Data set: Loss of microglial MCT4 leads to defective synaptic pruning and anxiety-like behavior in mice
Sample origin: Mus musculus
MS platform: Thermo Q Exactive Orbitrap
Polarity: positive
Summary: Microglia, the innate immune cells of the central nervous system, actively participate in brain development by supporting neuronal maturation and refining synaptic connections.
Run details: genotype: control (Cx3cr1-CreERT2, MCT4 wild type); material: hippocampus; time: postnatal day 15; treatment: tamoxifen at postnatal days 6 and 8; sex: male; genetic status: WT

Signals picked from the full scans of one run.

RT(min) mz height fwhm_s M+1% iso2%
0.66 125.000 2.9e5 3 - -
0.66 277.139 2.9e5 2 - -
0.66 131.047 2.7e5 2 - -
0.66 223.006 2.4e5 3 - -
0.66 193.033 2.3e5 3 - -
0.66 306.994 2.2e5 3 - -
0.66 447.067 1.8e5 2 - -
0.66 445.974 1.7e5 2 - -
0.67 430.012 5.9e5 3 - -
0.67 420.072 5.8e5 2 - -
0.67 149.058 5.7e5 2 - -
0.67 157.061 5.4e5 1 - -
0.67 279.048 5.3e5 2 - -
0.67 289.079 5.1e5 2 - -
0.67 214.051 4.7e5 2 - -
0.67 253.032 4.1e5 2 - -
0.67 288.983 3.7e5 2 - -
0.67 427.095 3.3e5 2 - -
0.67 73.065 1.8e5 3 - -
0.67 117.066 1.8e5 2 - -
0.67 112.896 1.5e5 3 - -
0.67 191.103 7.3e5 2 - -
0.67 315.142 7.1e5 1 - -
0.67 115.050 6.7e5 2 - -
0.67 144.028 6.4e5 3 - -
0.67 198.089 5.3e5 2 - -
0.67 345.982 5.1e5 2 - -
0.67 276.119 4.7e5 1 - -
0.67 449.074 4.3e5 2 - -
0.67 167.049 4.1e5 2 - -
0.67 436.035 4.0e5 2 - -
0.67 122.027 3.7e5 2 - -
0.67 424.007 3.3e5 3 - -
0.67 127.019 3.2e5 2 - -
0.67 346.041 2.9e5 2 - -
0.67 311.022 2.9e5 2 - -
0.67 413.996 2.8e5 2 - -
0.67 360.004 2.8e5 3 - -
0.67 192.024 2.7e5 3 - -
0.67 445.989 2.4e5 2 - -
